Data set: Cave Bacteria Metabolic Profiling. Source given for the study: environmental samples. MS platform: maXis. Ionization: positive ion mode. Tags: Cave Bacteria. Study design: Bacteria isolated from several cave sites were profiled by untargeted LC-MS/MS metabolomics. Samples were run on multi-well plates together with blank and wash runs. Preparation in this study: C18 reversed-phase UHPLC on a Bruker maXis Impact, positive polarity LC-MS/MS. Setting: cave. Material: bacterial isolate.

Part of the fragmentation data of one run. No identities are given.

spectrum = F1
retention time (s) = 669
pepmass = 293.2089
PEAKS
(76.9309, 8.8)
(100.1124, 8.8)
(115.9638, 100.0)
(116.9672, 8.8)
(117.9594, 92.6)
(118.9622, 9.8)
(119.0855, 12.4)
(119.9558, 23.7)
(121.9572, 12.1)
(133.9745, 10.5)
(211.9469, 24.9)
(213.9410, 11.6)
(229.9574, 29.1)
(231.9538, 9.7)

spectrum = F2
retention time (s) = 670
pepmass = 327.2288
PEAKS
(116.9709, 18.0)
(192.8714, 12.9)
(204.8630, 13.3)
(210.8830, 17.5)
(211.8831, 12.3)
(215.8884, 27.1)
(217.8873, 17.4)
(232.8579, 15.4)
(233.9027, 25.2)
(238.8826, 21.1)
(243.8849, 20.2)
(261.8976, 13.0)
(325.2141, 17.6)
(327.2278, 100.0)

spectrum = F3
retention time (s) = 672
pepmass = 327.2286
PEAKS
(115.9632, 17.9)
(116.9740, 17.1)
(117.9599, 22.3)
(192.8764, 15.4)
(210.8822, 22.0)
(215.8894, 39.6)
(220.8664, 22.2)
(233.9016, 29.2)
(235.8994, 20.9)
(238.8803, 18.8)
(243.8844, 18.1)
(245.8806, 20.1)
(325.2126, 26.4)
(327.2275, 100.0)

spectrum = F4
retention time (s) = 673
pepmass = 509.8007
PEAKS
(97.0319, 41.8)
(123.1234, 40.0)
(125.9583, 42.9)
(175.0076, 64.1)
(185.0073, 58.8)
(217.0147, 41.2)
(256.2618, 100.0)
(283.2605, 66.5)
(327.2885, 84.1)
(328.2928, 51.2)
(381.2285, 41.2)
(401.2251, 81.2)
(403.2453, 42.4)
(507.3257, 45.3)

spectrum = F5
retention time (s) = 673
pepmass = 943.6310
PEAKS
(113.1296, 3.3)
(127.0409, 5.5)
(153.0868, 3.3)
(272.2589, 3.9)
(299.2526, 2.9)
(316.2089, 3.9)
(397.3024, 3.7)
(397.3402, 3.1)
(415.3258, 2.9)
(491.7997, 2.9)
(511.3103, 3.2)
(764.7150, 2.9)
(816.5134, 3.9)
(943.6332, 100.0)

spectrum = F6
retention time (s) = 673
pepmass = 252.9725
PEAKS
(76.9344, 15.3)
(94.0631, 10.7)
(115.9640, 100.0)
(116.9728, 10.2)
(117.9593, 90.0)
(118.9694, 12.2)
(119.9584, 20.2)
(125.9592, 15.0)
(130.9937, 10.3)
(148.0358, 11.0)
(167.0459, 10.5)
(181.0866, 10.3)
(211.9455, 12.6)
(212.2669, 10.5)

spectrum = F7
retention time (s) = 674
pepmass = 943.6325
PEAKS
(95.0857, 2.9)
(299.2701, 2.2)
(323.1677, 2.6)
(327.1822, 1.9)
(371.1754, 2.0)
(398.3196, 2.6)
(415.3099, 2.0)
(416.3024, 1.8)
(484.2646, 2.0)
(489.2201, 2.4)
(607.4709, 2.0)
(781.5701, 3.4)
(940.2820, 1.8)
(943.6298, 100.0)

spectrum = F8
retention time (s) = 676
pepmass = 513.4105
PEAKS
(127.0382, 7.1)
(162.9683, 6.8)
(172.9838, 6.7)
(184.9508, 6.9)
(192.0130, 8.2)
(222.9887, 8.8)
(233.0382, 7.0)
(238.9783, 7.3)
(256.2651, 10.2)
(283.2614, 20.4)
(287.2082, 6.7)
(306.9986, 6.7)
(327.3189, 8.0)
(513.4120, 100.0)

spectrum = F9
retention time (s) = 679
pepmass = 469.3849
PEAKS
(100.9555, 6.1)
(144.9994, 5.8)
(154.0846, 6.1)
(179.0435, 5.9)
(189.0069, 10.2)
(197.0671, 6.4)
(217.0305, 6.6)
(284.0604, 6.0)
(349.3298, 5.8)
(373.2118, 5.8)
(403.1184, 6.9)
(421.2532, 5.8)
(440.3625, 7.6)
(469.3866, 100.0)

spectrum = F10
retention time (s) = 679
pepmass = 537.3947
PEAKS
(133.0630, 3.7)
(144.0174, 4.8)
(155.1325, 3.6)
(175.0156, 5.7)
(199.1346, 3.6)
(228.0614, 4.3)
(241.0809, 3.6)
(299.0851, 4.3)
(318.7946, 3.8)
(327.2362, 3.6)
(343.2279, 3.6)
(405.2164, 3.8)
(535.3256, 21.1)
(537.3939, 100.0)

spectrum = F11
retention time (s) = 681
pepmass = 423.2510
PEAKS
(116.9839, 59.1)
(130.9995, 45.1)
(170.9972, 44.6)
(173.0066, 68.6)
(174.9895, 45.5)
(184.9827, 71.8)
(187.0014, 43.7)
(189.0034, 100.0)
(195.0640, 53.5)
(201.0275, 43.7)
(211.0311, 44.6)
(321.1461, 45.1)
(341.1966, 57.8)
(421.3184, 45.1)

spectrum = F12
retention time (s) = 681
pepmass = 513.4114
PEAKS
(137.1337, 9.7)
(143.0183, 19.9)
(152.1537, 9.4)
(154.9716, 12.3)
(161.0303, 19.9)
(256.1673, 10.5)
(256.2637, 12.8)
(283.2660, 13.9)
(287.2384, 9.0)
(318.7932, 8.4)
(356.2178, 8.8)
(405.2083, 8.6)
(510.4927, 8.4)
(513.4097, 100.0)

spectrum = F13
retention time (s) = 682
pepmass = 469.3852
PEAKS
(107.0854, 5.9)
(132.9185, 7.1)
(159.0713, 7.4)
(167.0150, 6.0)
(179.0062, 6.2)
(181.0384, 6.5)
(183.0445, 5.9)
(199.0272, 9.1)
(204.8751, 6.0)
(213.0416, 10.1)
(233.0199, 6.6)
(285.0863, 6.0)
(343.1808, 8.6)
(469.3858, 100.0)

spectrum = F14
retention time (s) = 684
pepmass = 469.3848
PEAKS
(149.1066, 6.4)
(174.9866, 6.3)
(179.0407, 7.3)
(185.0086, 13.3)
(187.0082, 6.3)
(199.0267, 16.1)
(209.0730, 6.7)
(216.0571, 6.0)
(255.0930, 7.9)
(318.1523, 6.7)
(335.1581, 9.9)
(339.1756, 8.4)
(370.9724, 6.2)
(469.3852, 100.0)

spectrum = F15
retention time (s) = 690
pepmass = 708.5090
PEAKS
(439.2009, 14.2)
(495.2656, 60.5)
(496.2663, 19.0)
(497.2714, 5.5)
(551.3264, 72.9)
(552.3295, 38.3)
(553.3303, 7.9)
(607.3899, 100.0)
(608.3919, 46.3)
(609.3985, 12.0)
(663.4525, 60.4)
(664.4547, 30.9)
(665.4568, 7.0)
(708.5118, 7.7)

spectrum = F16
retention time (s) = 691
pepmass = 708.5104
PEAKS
(383.1363, 6.8)
(439.2038, 11.7)
(495.2656, 92.7)
(496.2672, 23.2)
(497.2678, 7.3)
(551.3272, 100.0)
(552.3300, 36.4)
(553.3294, 8.6)
(607.3891, 88.2)
(608.3945, 38.3)
(663.4521, 81.3)
(664.4547, 37.7)
(665.4573, 9.0)
(708.5095, 6.6)

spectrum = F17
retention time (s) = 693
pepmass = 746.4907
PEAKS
(84.0450, 9.2)
(383.1432, 8.7)
(439.2013, 15.7)
(495.2659, 51.2)
(495.3801, 8.4)
(496.2691, 14.0)
(551.3268, 100.0)
(552.3306, 40.9)
(607.3912, 70.8)
(608.3896, 49.6)
(609.3870, 12.3)
(663.4532, 63.8)
(664.4522, 20.0)
(665.4725, 9.6)

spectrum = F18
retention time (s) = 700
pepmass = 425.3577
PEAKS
(130.0036, 12.9)
(140.9866, 10.3)
(141.0188, 8.9)
(148.9732, 13.6)
(153.0226, 14.4)
(173.0131, 11.7)
(174.9906, 12.9)
(181.0502, 10.6)
(183.0471, 9.2)
(189.0033, 11.2)
(190.9995, 10.7)
(211.1432, 9.9)
(341.2106, 9.8)
(425.3576, 100.0)

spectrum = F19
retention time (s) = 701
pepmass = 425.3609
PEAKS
(132.9929, 11.2)
(155.0123, 16.3)
(172.9929, 16.3)
(174.9900, 14.3)
(184.9806, 13.1)
(185.0099, 21.4)
(188.9982, 10.6)
(199.0288, 18.0)
(201.0340, 10.3)
(215.0592, 12.2)
(341.1858, 10.7)
(343.1945, 12.8)
(359.2001, 14.1)
(425.3604, 100.0)

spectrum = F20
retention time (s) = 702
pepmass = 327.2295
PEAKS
(115.9660, 12.4)
(192.8725, 15.6)
(202.8637, 9.1)
(203.8637, 7.9)
(210.8840, 12.4)
(215.8895, 32.9)
(220.8689, 26.4)
(228.8941, 18.1)
(233.9009, 32.5)
(243.8860, 9.5)
(245.8817, 8.5)
(251.9077, 15.3)
(325.2108, 17.6)
(327.2280, 100.0)

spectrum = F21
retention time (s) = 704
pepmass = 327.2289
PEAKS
(126.9692, 14.5)
(192.8718, 18.3)
(202.8693, 13.7)
(215.8891, 20.1)
(216.8904, 14.7)
(217.8873, 16.6)
(220.8715, 14.7)
(232.8607, 12.8)
(233.8999, 13.1)
(240.8762, 13.9)
(243.8883, 15.8)
(245.8798, 17.9)
(261.8944, 15.3)
(327.2295, 100.0)

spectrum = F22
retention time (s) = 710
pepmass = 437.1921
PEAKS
(155.0064, 14.0)
(177.0068, 15.6)
(180.9771, 15.8)
(184.9861, 16.6)
(211.0842, 16.0)
(215.0622, 15.3)
(270.3133, 14.0)
(285.0833, 14.5)
(303.2282, 18.6)
(313.1620, 14.7)
(331.1765, 16.0)
(349.3263, 15.8)
(351.2571, 17.1)
(437.1915, 100.0)

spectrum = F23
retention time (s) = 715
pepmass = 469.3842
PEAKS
(139.0070, 8.9)
(140.0659, 6.7)
(158.0927, 6.0)
(164.0817, 6.3)
(166.9946, 6.1)
(169.0249, 6.5)
(187.1116, 6.0)
(205.0265, 6.1)
(215.9813, 6.0)
(245.0818, 6.1)
(335.1765, 6.3)
(339.1806, 11.5)
(467.2541, 7.0)
(469.3860, 100.0)

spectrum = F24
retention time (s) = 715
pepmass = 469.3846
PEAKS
(127.9697, 6.1)
(132.9782, 6.0)
(174.9842, 7.1)
(187.0046, 5.9)
(205.0774, 7.6)
(208.0284, 6.0)
(269.0414, 6.0)
(275.0938, 5.8)
(301.2135, 5.9)
(333.1419, 5.8)
(419.3585, 6.8)
(466.5333, 5.8)
(467.5277, 6.1)
(469.3862, 100.0)

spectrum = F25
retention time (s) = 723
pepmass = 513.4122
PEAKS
(143.0102, 7.4)
(177.0465, 8.0)
(217.1369, 7.5)
(223.1622, 8.3)
(229.1525, 8.5)
(253.1541, 7.8)
(256.2672, 21.1)
(257.2600, 7.6)
(283.2549, 8.0)
(343.2247, 9.0)
(379.1338, 10.5)
(443.1582, 9.4)
(507.8694, 8.0)
(513.4132, 100.0)

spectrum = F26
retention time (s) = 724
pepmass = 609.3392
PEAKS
(153.1067, 7.1)
(215.0826, 7.8)
(277.1246, 7.1)
(329.1594, 7.0)
(333.2217, 8.5)
(373.1583, 7.8)
(395.2474, 7.1)
(396.2716, 8.4)
(431.1348, 8.4)
(440.1125, 7.4)
(440.2502, 8.5)
(591.1846, 10.6)
(606.4138, 7.3)
(609.3380, 100.0)

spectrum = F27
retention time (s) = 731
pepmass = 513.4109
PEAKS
(102.0892, 6.5)
(131.9990, 6.4)
(140.0637, 7.3)
(217.0490, 7.0)
(228.2281, 7.7)
(256.2619, 24.2)
(283.2640, 7.5)
(284.2740, 7.8)
(301.2378, 8.5)
(311.2957, 6.7)
(363.7875, 7.1)
(442.8190, 6.6)
(511.4013, 9.8)
(513.4129, 100.0)

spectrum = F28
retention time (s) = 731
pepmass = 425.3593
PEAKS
(126.9783, 17.7)
(167.0409, 17.9)
(172.9877, 15.2)
(173.0073, 17.0)
(174.9893, 19.9)
(185.0149, 16.7)
(186.9907, 18.6)
(187.0275, 19.9)
(189.0044, 15.2)
(198.9995, 16.3)
(199.0318, 17.7)
(201.0004, 20.6)
(237.0488, 14.0)
(425.3583, 100.0)

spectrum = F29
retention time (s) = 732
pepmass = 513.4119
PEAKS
(123.1169, 6.9)
(132.1041, 7.6)
(140.0637, 6.0)
(195.0466, 7.2)
(232.2319, 7.4)
(241.0761, 5.8)
(256.2653, 11.9)
(270.1511, 6.1)
(327.2299, 6.0)
(329.2351, 5.9)
(343.1938, 5.9)
(343.2214, 9.8)
(389.2321, 6.0)
(513.4142, 100.0)

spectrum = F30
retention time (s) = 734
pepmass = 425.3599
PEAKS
(130.9846, 8.9)
(158.9970, 19.4)
(159.0289, 8.9)
(169.0094, 10.5)
(171.0014, 17.8)
(172.9889, 12.8)
(174.9946, 9.4)
(181.0535, 20.8)
(186.0148, 12.0)
(189.0116, 11.6)
(190.0038, 9.1)
(239.0575, 8.9)
(385.3203, 10.4)
(425.3583, 100.0)

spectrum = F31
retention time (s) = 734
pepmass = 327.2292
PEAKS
(158.9612, 11.3)
(192.8736, 10.8)
(215.8901, 15.7)
(220.8695, 18.7)
(228.8974, 11.2)
(230.8699, 10.9)
(233.8983, 12.4)
(238.8767, 10.2)
(240.8700, 11.1)
(243.8862, 12.5)
(253.9059, 10.7)
(261.9010, 8.9)
(325.2109, 26.9)
(327.2286, 100.0)

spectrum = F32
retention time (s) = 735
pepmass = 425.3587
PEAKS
(118.9824, 10.2)
(146.9954, 9.4)
(167.0360, 18.4)
(173.0112, 10.6)
(174.9900, 11.6)
(176.9819, 13.2)
(184.9834, 9.9)
(189.0046, 11.9)
(193.0542, 12.5)
(199.0288, 11.6)
(215.0359, 10.5)
(344.9709, 8.8)
(377.2626, 14.4)
(425.3584, 100.0)

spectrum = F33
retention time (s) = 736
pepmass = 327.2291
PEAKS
(116.9747, 7.7)
(158.9656, 14.6)
(210.8840, 8.9)
(215.8871, 10.3)
(216.8875, 7.0)
(228.8925, 8.2)
(233.9017, 8.6)
(238.8803, 10.3)
(240.8757, 8.0)
(243.8812, 7.1)
(245.8855, 7.0)
(261.8984, 10.1)
(325.2121, 9.6)
(327.2283, 100.0)

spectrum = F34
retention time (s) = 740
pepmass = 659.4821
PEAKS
(205.0916, 7.2)
(233.0718, 7.9)
(249.1597, 6.7)
(283.2685, 8.8)
(295.0974, 7.0)
(315.2344, 7.2)
(381.3159, 7.5)
(591.4945, 100.0)
(591.6245, 7.3)
(592.1855, 7.4)
(592.4960, 26.1)
(593.5023, 16.4)
(594.4720, 6.8)
(613.4632, 8.5)

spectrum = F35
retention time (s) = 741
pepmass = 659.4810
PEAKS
(69.9688, 6.5)
(144.9589, 7.1)
(177.1100, 6.2)
(215.0769, 6.8)
(247.2014, 6.5)
(287.0603, 6.2)
(287.1977, 7.1)
(288.1627, 6.9)
(341.2414, 7.1)
(374.1768, 6.3)
(591.4950, 100.0)
(592.4974, 35.7)
(611.3140, 7.2)
(617.3986, 7.8)

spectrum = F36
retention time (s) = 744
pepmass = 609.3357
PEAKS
(95.8705, 7.0)
(169.1335, 8.5)
(246.1161, 7.5)
(252.8727, 6.8)
(253.1129, 6.9)
(283.0197, 6.9)
(295.1315, 6.8)
(321.2270, 6.7)
(373.2300, 6.5)
(439.2122, 10.6)
(440.2334, 8.1)
(561.5853, 6.7)
(591.4746, 7.9)
(609.3390, 100.0)

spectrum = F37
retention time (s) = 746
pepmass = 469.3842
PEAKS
(166.1584, 6.9)
(168.0444, 6.3)
(175.0026, 5.8)
(191.1080, 7.3)
(232.9567, 7.4)
(286.0911, 6.1)
(287.1781, 9.0)
(337.1739, 5.8)
(339.1862, 6.8)
(402.1295, 6.5)
(463.9333, 7.2)
(466.5373, 7.7)
(467.5385, 6.2)
(469.3837, 100.0)

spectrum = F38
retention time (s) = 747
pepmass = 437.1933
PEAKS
(118.9598, 11.7)
(119.0899, 14.0)
(130.9983, 10.5)
(157.0249, 11.8)
(161.0002, 12.0)
(185.0159, 12.2)
(266.1151, 10.5)
(267.1093, 16.0)
(303.1237, 14.5)
(325.2064, 10.8)
(371.2165, 16.2)
(393.2267, 12.8)
(435.3224, 15.0)
(437.1915, 100.0)

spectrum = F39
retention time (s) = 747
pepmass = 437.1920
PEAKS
(141.0793, 8.3)
(163.0013, 10.1)
(174.0991, 8.8)
(199.0309, 8.3)
(217.0547, 9.8)
(257.1131, 9.7)
(313.1625, 12.6)
(325.2200, 8.4)
(327.2219, 16.1)
(393.2620, 9.1)
(411.1399, 13.2)
(435.3239, 15.1)
(435.3588, 14.3)
(437.1928, 100.0)

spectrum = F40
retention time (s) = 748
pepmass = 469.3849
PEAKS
(130.1601, 6.5)
(132.9831, 7.8)
(135.0722, 8.0)
(144.1057, 6.2)
(172.9869, 7.2)
(181.0619, 6.3)
(182.0482, 8.1)
(185.0157, 7.1)
(201.0241, 12.8)
(297.1564, 6.3)
(305.0861, 7.3)
(307.1798, 6.4)
(363.1884, 6.5)
(469.3855, 100.0)

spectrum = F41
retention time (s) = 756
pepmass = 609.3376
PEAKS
(255.2299, 11.3)
(279.2271, 8.3)
(283.1001, 10.1)
(311.1891, 8.9)
(321.2842, 10.3)
(329.2397, 10.3)
(335.1187, 8.3)
(368.1797, 8.9)
(396.0736, 10.1)
(493.3623, 10.5)
(606.6713, 9.1)
(607.3509, 8.3)
(607.5159, 8.7)
(609.3371, 100.0)

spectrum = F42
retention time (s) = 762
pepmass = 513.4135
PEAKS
(108.0794, 14.1)
(187.1527, 7.8)
(211.1075, 8.1)
(215.0215, 11.1)
(233.1083, 9.5)
(243.0047, 8.4)
(256.2636, 16.0)
(283.2639, 20.5)
(301.1517, 8.9)
(316.9663, 8.4)
(343.2492, 8.1)
(465.3387, 9.5)
(479.8793, 8.6)
(513.4115, 100.0)

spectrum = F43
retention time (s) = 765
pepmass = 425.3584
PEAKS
(131.0007, 15.7)
(153.0270, 9.7)
(157.0188, 12.1)
(167.0128, 11.0)
(173.0100, 20.4)
(182.0619, 11.4)
(183.0495, 15.3)
(184.9912, 14.1)
(185.0110, 15.9)
(189.0059, 20.6)
(198.9975, 9.7)
(211.0324, 9.7)
(215.0361, 11.3)
(425.3596, 100.0)

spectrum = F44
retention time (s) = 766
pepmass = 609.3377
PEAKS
(158.9639, 7.2)
(178.1034, 7.8)
(184.0062, 7.1)
(184.8916, 8.0)
(219.1127, 7.7)
(257.1007, 7.0)
(328.2381, 7.3)
(350.2374, 7.8)
(373.2320, 7.7)
(461.2228, 8.0)
(532.6317, 7.6)
(607.3054, 8.9)
(607.3792, 10.0)
(609.3373, 100.0)

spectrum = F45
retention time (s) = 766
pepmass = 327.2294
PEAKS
(85.0683, 8.6)
(115.9635, 8.7)
(158.9613, 11.8)
(192.8752, 17.8)
(202.8671, 13.7)
(210.8843, 10.0)
(217.8841, 10.9)
(220.8690, 12.7)
(230.8643, 9.9)
(233.8977, 14.2)
(235.8929, 11.1)
(245.8798, 16.9)
(325.2116, 27.5)
(327.2286, 100.0)

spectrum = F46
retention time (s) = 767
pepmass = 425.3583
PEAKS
(142.9970, 12.4)
(156.9890, 18.3)
(158.9930, 12.1)
(167.0365, 19.5)
(170.9951, 12.3)
(173.0141, 14.9)
(186.9840, 13.8)
(187.0058, 17.8)
(191.0037, 21.2)
(199.0262, 14.0)
(215.0418, 16.4)
(247.8844, 13.2)
(423.3368, 12.6)
(425.3596, 100.0)

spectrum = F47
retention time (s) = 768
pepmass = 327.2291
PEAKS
(95.0877, 10.5)
(115.9676, 10.8)
(116.9731, 13.1)
(118.9657, 16.4)
(192.8756, 19.0)
(210.8852, 14.1)
(213.8862, 10.4)
(215.8898, 24.4)
(230.8624, 11.2)
(233.9021, 13.7)
(235.8970, 14.5)
(261.8941, 14.0)
(325.2115, 14.1)
(327.2299, 100.0)

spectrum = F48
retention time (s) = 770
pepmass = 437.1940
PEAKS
(140.0473, 18.4)
(158.9939, 12.7)
(160.9953, 12.9)
(172.9978, 13.1)
(181.9546, 12.3)
(187.0249, 13.9)
(267.1068, 13.3)
(267.1409, 12.7)
(280.9836, 12.5)
(304.1151, 12.5)
(331.1728, 12.5)
(422.0864, 15.1)
(435.3235, 24.2)
(437.1960, 100.0)

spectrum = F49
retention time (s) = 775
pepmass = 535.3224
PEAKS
(180.0799, 11.6)
(199.0620, 11.6)
(208.0945, 11.6)
(211.0959, 12.3)
(213.0092, 13.2)
(239.0055, 11.6)
(252.9803, 12.7)
(325.2044, 13.2)
(327.2259, 23.0)
(328.2406, 13.0)
(367.2039, 11.8)
(369.1682, 11.8)
(401.1021, 11.2)
(535.3245, 100.0)

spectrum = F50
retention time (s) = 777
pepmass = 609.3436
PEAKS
(162.0715, 9.7)
(205.0035, 8.5)
(269.0840, 8.9)
(289.0609, 8.6)
(327.2141, 10.1)
(328.2382, 12.1)
(341.2634, 8.6)
(373.2200, 13.5)
(401.0742, 9.0)
(421.1028, 8.5)
(561.9625, 8.4)
(571.2742, 9.7)
(607.3690, 11.3)
(609.3422, 100.0)

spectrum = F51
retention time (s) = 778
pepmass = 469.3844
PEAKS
(136.1279, 7.9)
(138.0900, 6.7)
(143.0412, 6.7)
(176.9936, 8.9)
(184.8889, 7.6)
(207.0634, 7.8)
(211.0728, 6.6)
(213.1601, 7.0)
(285.2714, 7.8)
(301.2082, 6.7)
(310.2500, 7.0)
(401.1537, 7.1)
(467.3629, 8.6)
(469.3846, 100.0)

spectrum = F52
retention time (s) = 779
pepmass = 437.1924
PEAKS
(98.9604, 10.3)
(130.9961, 9.0)
(136.0235, 9.1)
(144.9876, 9.1)
(174.0652, 10.0)
(183.1873, 8.4)
(207.0663, 8.7)
(214.2568, 9.1)
(269.1153, 9.4)
(273.1128, 8.5)
(283.0800, 10.0)
(371.1627, 10.1)
(435.3253, 11.7)
(437.1935, 100.0)

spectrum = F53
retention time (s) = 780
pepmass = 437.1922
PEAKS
(115.0831, 11.0)
(160.9701, 10.9)
(184.1491, 9.6)
(185.0229, 11.0)
(267.1070, 11.9)
(303.1221, 11.8)
(313.1649, 14.9)
(327.2316, 14.2)
(352.1819, 10.1)
(394.2998, 10.6)
(397.3291, 9.6)
(418.1996, 9.6)
(435.3332, 10.3)
(437.1921, 100.0)

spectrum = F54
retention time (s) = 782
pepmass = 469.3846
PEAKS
(156.9876, 7.6)
(174.9858, 12.3)
(189.0149, 7.3)
(192.0133, 6.8)
(203.1096, 7.0)
(211.0872, 8.4)
(214.9632, 6.8)
(309.1831, 7.6)
(311.1926, 7.2)
(331.0845, 9.0)
(339.1788, 11.0)
(423.1979, 7.4)
(466.5326, 9.6)
(469.3852, 100.0)

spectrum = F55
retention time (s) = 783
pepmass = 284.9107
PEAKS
(115.9639, 49.7)
(192.8738, 100.0)
(194.8730, 44.6)
(204.8635, 30.2)
(210.8852, 69.9)
(215.8890, 87.0)
(220.8722, 43.2)
(222.8674, 37.1)
(228.8944, 61.9)
(230.8655, 38.9)
(232.8646, 26.9)
(233.9003, 33.6)
(235.8971, 42.4)
(240.8744, 47.3)

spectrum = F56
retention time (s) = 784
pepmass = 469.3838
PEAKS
(97.0320, 10.6)
(153.0305, 9.8)
(170.9948, 9.0)
(179.1501, 8.8)
(181.0533, 10.0)
(187.1526, 10.1)
(211.9921, 9.8)
(229.0533, 8.1)
(294.2138, 9.2)
(325.0774, 8.4)
(376.2558, 8.6)
(421.2560, 8.4)
(467.5376, 9.4)
(469.3863, 100.0)

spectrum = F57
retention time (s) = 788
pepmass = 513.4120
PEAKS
(102.0934, 7.4)
(176.0695, 9.3)
(218.0725, 8.6)
(256.2614, 20.7)
(283.2610, 12.5)
(311.2908, 11.0)
(319.2924, 7.9)
(327.2297, 7.2)
(343.2188, 14.2)
(349.2191, 7.3)
(355.0641, 7.4)
(423.1738, 9.7)
(511.3505, 7.5)
(513.4130, 100.0)

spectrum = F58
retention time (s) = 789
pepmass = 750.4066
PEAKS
(709.3779, 100.0)
(710.3843, 38.3)
(711.3787, 47.9)
(712.3793, 11.1)

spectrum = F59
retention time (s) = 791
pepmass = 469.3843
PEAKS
(87.9804, 8.1)
(168.9914, 7.6)
(184.9781, 12.5)
(185.0053, 10.4)
(189.0063, 7.7)
(198.1263, 9.9)
(199.0311, 9.3)
(219.0744, 8.0)
(257.0847, 8.9)
(358.0965, 8.2)
(421.2251, 8.0)
(421.2618, 7.8)
(427.1695, 8.8)
(469.3840, 100.0)

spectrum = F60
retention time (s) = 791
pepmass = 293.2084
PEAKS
(80.9700, 12.7)
(96.0379, 12.9)
(98.9624, 15.3)
(115.9638, 100.0)
(116.9670, 12.5)
(117.9594, 54.5)
(133.0998, 12.2)
(136.0838, 15.9)
(151.1454, 13.9)
(168.9966, 12.2)
(221.8830, 14.9)
(229.9557, 26.9)
(247.9686, 12.9)
(252.9676, 12.7)

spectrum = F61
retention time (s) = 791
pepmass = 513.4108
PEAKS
(91.0533, 8.6)
(102.0912, 11.5)
(131.0007, 6.3)
(218.0694, 6.4)
(244.0934, 6.9)
(256.2611, 27.5)
(258.3068, 6.7)
(283.2647, 20.8)
(295.1418, 6.3)
(325.0826, 8.3)
(333.1457, 9.5)
(377.2706, 7.9)
(447.3396, 6.8)
(513.4139, 100.0)

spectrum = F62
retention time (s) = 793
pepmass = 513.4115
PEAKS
(102.0915, 11.5)
(165.1607, 7.4)
(203.0473, 6.1)
(212.2470, 8.1)
(256.2609, 14.6)
(264.1960, 7.7)
(283.2657, 12.1)
(284.2728, 6.4)
(317.0761, 6.8)
(343.2221, 7.2)
(344.2317, 6.5)
(411.1042, 6.3)
(511.2173, 7.2)
(513.4094, 100.0)

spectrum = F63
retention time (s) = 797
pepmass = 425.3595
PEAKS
(98.9762, 10.2)
(130.9654, 9.1)
(155.0031, 9.5)
(167.0350, 9.6)
(172.9864, 12.4)
(173.0219, 17.0)
(174.9917, 21.7)
(184.9835, 22.4)
(185.0502, 9.1)
(198.9990, 11.0)
(259.0965, 12.0)
(288.1540, 13.4)
(423.2536, 11.1)
(425.3582, 100.0)

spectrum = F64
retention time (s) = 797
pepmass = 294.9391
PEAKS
(84.0429, 10.3)
(115.9639, 100.0)
(117.9604, 69.3)
(118.9711, 9.3)
(119.9556, 15.7)
(126.9704, 12.8)
(133.9762, 8.7)
(164.8721, 9.4)
(213.9385, 8.4)
(229.9605, 17.8)
(231.9595, 9.4)
(247.9698, 10.9)
(254.2916, 9.6)
(281.0136, 9.3)

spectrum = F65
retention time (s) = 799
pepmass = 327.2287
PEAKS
(116.9722, 10.5)
(118.9664, 10.5)
(192.8749, 7.6)
(209.0389, 6.6)
(210.8844, 10.4)
(212.8831, 6.8)
(215.8882, 6.8)
(220.8653, 9.9)
(228.8960, 14.7)
(230.8660, 9.7)
(233.8962, 6.3)
(245.8806, 7.1)
(325.2141, 10.8)
(327.2295, 100.0)

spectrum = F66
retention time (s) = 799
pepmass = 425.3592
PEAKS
(100.9796, 9.0)
(142.9247, 9.6)
(152.0167, 9.4)
(155.0403, 16.1)
(170.9950, 9.8)
(173.0087, 9.6)
(183.0420, 10.3)
(185.0208, 21.0)
(189.0364, 10.3)
(190.9986, 16.4)
(211.0729, 9.1)
(225.0518, 9.7)
(243.0974, 13.0)
(425.3589, 100.0)

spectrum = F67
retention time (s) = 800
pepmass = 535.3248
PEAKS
(90.9774, 10.3)
(157.1072, 18.5)
(158.9672, 10.9)
(248.2038, 10.4)
(256.2727, 10.6)
(258.0801, 10.9)
(267.1312, 9.8)
(301.2082, 13.0)
(320.0455, 10.4)
(366.1991, 10.4)
(376.2059, 10.4)
(428.0904, 11.1)
(533.2844, 10.1)
(535.3216, 100.0)

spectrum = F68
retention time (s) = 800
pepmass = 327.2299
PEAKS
(115.9632, 10.8)
(117.9621, 8.7)
(192.8718, 11.5)
(194.8712, 7.0)
(210.8904, 6.1)
(215.8926, 9.6)
(217.8860, 6.3)
(220.8709, 7.4)
(230.8646, 9.8)
(233.9007, 17.1)
(235.9019, 7.4)
(243.8862, 17.2)
(325.2121, 13.4)
(327.2289, 100.0)

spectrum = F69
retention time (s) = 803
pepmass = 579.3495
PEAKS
(74.9082, 12.0)
(90.9774, 14.3)
(124.8989, 12.2)
(126.0277, 12.2)
(275.1204, 14.1)
(301.1350, 20.1)
(327.2202, 17.0)
(356.0608, 12.4)
(374.2383, 13.5)
(408.1271, 12.4)
(437.2152, 15.4)
(513.9576, 13.3)
(575.7631, 12.4)
(579.3488, 100.0)

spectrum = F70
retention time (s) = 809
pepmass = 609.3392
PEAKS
(148.9785, 10.3)
(182.1533, 9.4)
(218.0726, 9.8)
(251.1817, 9.9)
(262.9635, 9.4)
(282.1381, 11.8)
(301.2128, 12.0)
(315.1972, 10.3)
(316.1816, 9.8)
(394.8689, 13.1)
(419.9865, 9.4)
(475.3144, 9.4)
(476.2466, 10.8)
(609.3378, 100.0)

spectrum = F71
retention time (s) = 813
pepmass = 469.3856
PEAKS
(107.9657, 7.6)
(145.0188, 5.6)
(149.9844, 5.8)
(154.0872, 7.0)
(157.9904, 5.2)
(177.1180, 5.4)
(184.8943, 5.7)
(199.0007, 5.2)
(226.1176, 7.0)
(240.0545, 5.5)
(305.1837, 6.5)
(466.5250, 11.9)
(467.2553, 5.9)
(469.3848, 100.0)

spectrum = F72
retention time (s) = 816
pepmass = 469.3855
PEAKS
(133.0884, 6.7)
(140.0736, 7.7)
(168.0342, 6.6)
(175.9981, 7.7)
(183.0476, 6.6)
(195.0024, 9.8)
(225.1055, 6.4)
(268.9406, 6.6)
(271.1226, 7.6)
(344.2001, 6.6)
(384.2134, 6.5)
(466.3278, 6.7)
(466.5255, 6.9)
(469.3852, 100.0)

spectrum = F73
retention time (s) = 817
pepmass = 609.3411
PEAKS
(144.9829, 11.7)
(189.0774, 13.1)
(212.2267, 12.5)
(221.1210, 11.3)
(242.1812, 15.2)
(269.7660, 11.9)
(281.7172, 12.7)
(307.1210, 11.3)
(327.2310, 16.0)
(328.2332, 11.5)
(344.2148, 13.5)
(348.0052, 12.1)
(473.1607, 14.1)
(609.3384, 100.0)

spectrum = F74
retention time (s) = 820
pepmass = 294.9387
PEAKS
(81.0721, 15.0)
(84.0467, 12.5)
(114.0916, 13.9)
(115.9635, 100.0)
(116.9722, 13.4)
(117.9602, 91.5)
(117.9842, 12.5)
(119.9561, 23.3)
(133.9749, 16.6)
(135.9645, 18.5)
(158.9665, 18.3)
(187.1391, 12.5)
(209.1540, 12.9)
(211.9433, 16.4)

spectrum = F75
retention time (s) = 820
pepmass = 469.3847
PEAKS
(169.0381, 5.4)
(176.0193, 5.5)
(184.0278, 5.8)
(184.9883, 6.3)
(213.0064, 5.3)
(213.0441, 9.0)
(229.0324, 5.5)
(257.0785, 5.6)
(266.1608, 6.5)
(327.2368, 7.3)
(384.2174, 6.0)
(466.5275, 6.2)
(467.2103, 5.6)
(469.3843, 100.0)

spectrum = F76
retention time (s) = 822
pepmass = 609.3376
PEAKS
(184.8863, 9.5)
(187.0304, 7.9)
(207.1437, 8.0)
(230.8831, 8.0)
(301.0414, 8.8)
(315.1959, 8.0)
(343.2313, 9.9)
(373.2369, 15.6)
(374.2360, 7.7)
(398.4396, 11.8)
(401.2014, 8.3)
(417.2166, 7.7)
(607.3241, 11.1)
(609.3383, 100.0)

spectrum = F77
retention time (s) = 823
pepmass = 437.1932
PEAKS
(124.0893, 11.5)
(140.0684, 12.5)
(157.0148, 12.1)
(167.8486, 12.5)
(173.0130, 12.1)
(186.9949, 11.7)
(195.0661, 12.5)
(204.0568, 12.6)
(303.1175, 17.7)
(334.1186, 11.9)
(375.2193, 11.5)
(396.1846, 11.9)
(435.3247, 11.5)
(437.1915, 100.0)

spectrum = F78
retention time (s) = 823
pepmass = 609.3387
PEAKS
(161.0431, 12.5)
(185.9851, 14.5)
(221.0973, 13.7)
(229.0743, 12.9)
(234.0196, 15.4)
(267.0563, 12.0)
(287.0501, 14.3)
(315.1992, 12.4)
(327.2284, 36.3)
(328.2333, 22.2)
(427.1407, 13.5)
(606.7155, 12.9)
(607.3972, 13.1)
(609.3386, 100.0)

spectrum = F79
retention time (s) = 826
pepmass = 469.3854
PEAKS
(90.9756, 7.5)
(111.0819, 9.0)
(154.0922, 7.5)
(167.0323, 8.8)
(209.0620, 9.0)
(209.1741, 7.5)
(299.0857, 7.6)
(301.1466, 7.8)
(349.8247, 9.0)
(356.2710, 7.8)
(410.2704, 8.1)
(466.5320, 9.6)
(467.5391, 15.4)
(469.3835, 100.0)

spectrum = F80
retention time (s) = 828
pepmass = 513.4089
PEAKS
(152.1221, 8.0)
(256.2624, 12.6)
(274.2835, 9.0)
(283.2646, 19.8)
(284.2643, 15.6)
(305.2323, 7.7)
(321.1274, 7.3)
(325.2117, 7.7)
(343.2245, 9.8)
(344.2258, 7.3)
(346.2165, 9.6)
(346.2608, 8.7)
(348.1127, 7.9)
(513.4121, 100.0)

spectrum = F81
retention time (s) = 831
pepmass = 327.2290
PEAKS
(115.9677, 10.9)
(194.8669, 7.6)
(202.8705, 9.5)
(212.8736, 7.3)
(215.8913, 11.4)
(230.8687, 8.7)
(233.9006, 10.2)
(234.9012, 6.2)
(235.8906, 6.4)
(243.8847, 6.5)
(245.8781, 7.4)
(261.8902, 11.8)
(325.2167, 13.7)
(327.2296, 100.0)

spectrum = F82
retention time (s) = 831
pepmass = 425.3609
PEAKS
(160.9676, 11.7)
(170.9978, 10.5)
(175.0107, 12.0)
(185.0076, 17.0)
(189.0037, 13.8)
(201.0413, 10.0)
(257.1234, 10.3)
(287.1750, 10.3)
(299.1166, 10.5)
(310.0682, 10.6)
(377.1705, 10.5)
(383.2886, 13.7)
(385.1846, 11.7)
(425.3585, 100.0)

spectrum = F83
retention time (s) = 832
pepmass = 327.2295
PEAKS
(117.9571, 7.6)
(192.8749, 12.2)
(202.8652, 7.0)
(204.8701, 6.5)
(210.8846, 6.1)
(217.8812, 7.7)
(220.8690, 11.2)
(222.8664, 8.3)
(230.8567, 7.6)
(230.8862, 7.3)
(233.9025, 12.5)
(234.9021, 8.7)
(325.2166, 15.9)
(327.2300, 100.0)

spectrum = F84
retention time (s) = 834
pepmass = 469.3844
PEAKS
(100.9596, 5.9)
(102.1274, 5.2)
(128.9746, 6.1)
(135.1186, 7.9)
(156.9405, 5.8)
(291.2379, 5.2)
(320.1734, 5.9)
(327.2401, 5.8)
(333.2835, 5.6)
(379.2693, 5.5)
(444.2465, 6.1)
(466.5301, 9.9)
(467.5150, 5.3)
(469.3861, 100.0)

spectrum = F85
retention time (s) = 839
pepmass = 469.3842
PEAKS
(129.0717, 7.4)
(140.0637, 6.4)
(145.9874, 7.0)
(158.9616, 6.7)
(198.0955, 6.8)
(237.0274, 7.0)
(267.1766, 7.2)
(268.8134, 6.8)
(287.0872, 6.7)
(319.1677, 6.5)
(376.2636, 6.5)
(466.5339, 6.4)
(467.5408, 6.7)
(469.3834, 100.0)
